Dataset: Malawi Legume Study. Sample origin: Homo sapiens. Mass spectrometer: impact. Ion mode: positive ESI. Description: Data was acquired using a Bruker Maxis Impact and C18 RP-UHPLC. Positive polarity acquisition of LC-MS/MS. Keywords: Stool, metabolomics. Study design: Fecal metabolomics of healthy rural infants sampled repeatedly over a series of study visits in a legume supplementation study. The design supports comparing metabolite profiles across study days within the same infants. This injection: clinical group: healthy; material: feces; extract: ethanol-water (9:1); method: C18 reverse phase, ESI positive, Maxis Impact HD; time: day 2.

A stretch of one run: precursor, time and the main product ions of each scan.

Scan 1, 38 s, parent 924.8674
**> 40 %** 204.088
**10–40 %** 922.019; 126.056; 347.197; 139.058; 186.077; 288.928; 923.019; 622.008; 465.517; 735.921; 289.102; 337.101; 235.163; 228.129
**≤ 10 %** 626.492; 769.340; 126.040

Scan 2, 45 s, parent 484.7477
**> 40 %** 405.711
**10–40 %** 337.107; 338.106; 406.213; 406.713; 310.971; 465.031; 467.219; 139.062; 481.742; 405.300; 299.992; 267.847; 426.986; 482.262
**≤ 10 %** 178.119; 243.042; 297.099

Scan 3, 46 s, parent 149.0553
**> 40 %** 149.059
**10–40 %** 105.032; 119.019; 140.122; 135.007
**≤ 10 %** 112.966; 130.012; 130.087; 126.990

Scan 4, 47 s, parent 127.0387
**> 40 %** 127.038
**10–40 %** 84.959
**≤ 10 %** 82.065; 81.070

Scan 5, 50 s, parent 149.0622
**> 40 %** 149.060
**10–40 %** 105.034
**≤ 10 %** 132.000; 142.034; 122.023; 117.975; 129.983; 107.058

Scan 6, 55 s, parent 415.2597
**> 40 %** 217.120
**10–40 %** 218.120; 413.215; 379.159
**≤ 10 %** 110.099; 180.039; 338.965; 199.096; 140.052; 231.146; 255.044; 340.014; 378.018; 336.205; 370.086; 298.997; 249.102; 234.907

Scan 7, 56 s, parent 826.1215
**> 40 %** 622.024; 205.095
**10–40 %** 644.015; 623.029; 188.069; 645.013; 203.055; 206.089; 712.499; 662.967; 419.101; 228.034
**≤ 10 %** 146.060; 344.925; 624.026; 723.985; 478.557; 644.876

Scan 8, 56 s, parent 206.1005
**> 40 %** 188.071; 146.060
**10–40 %** 189.075; 144.080; 118.064
**≤ 10 %** 159.091; 147.063; 170.059; 143.073; 142.064; 132.080; 115.056; 206.099; 117.057; 133.087; 160.071; 171.067; 130.061

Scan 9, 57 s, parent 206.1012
**> 40 %** 188.070; 146.060
**10–40 %** 118.065; 189.074; 144.080
**≤ 10 %** 132.080; 159.093; 170.060; 142.063; 117.056; 147.063; 130.065; 143.074; 115.052; 190.076; 187.787; 160.093; 171.063

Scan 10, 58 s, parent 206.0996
**> 40 %** 188.071
**10–40 %** 146.061; 144.080; 189.074
**≤ 10 %** 118.065; 159.092; 147.063; 170.060; 117.058; 132.082; 130.065; 115.055; 143.074; 142.064; 160.072; 145.081; 160.099; 119.067

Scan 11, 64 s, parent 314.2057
**> 40 %** 149.059
**10–40 %** 116.069; 171.149; 199.145
**≤ 10 %** 105.034; 150.064; 314.208; 213.123; 197.139; 248.024; 148.940; 254.991; 218.042; 168.024; 219.014; 247.029; 267.133; 227.960

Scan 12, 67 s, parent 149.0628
**> 40 %** 149.060
**10–40 %** 105.034
**≤ 10 %** 135.034; 146.024; 112.994; 131.074; 95.085; 122.000; 123.011
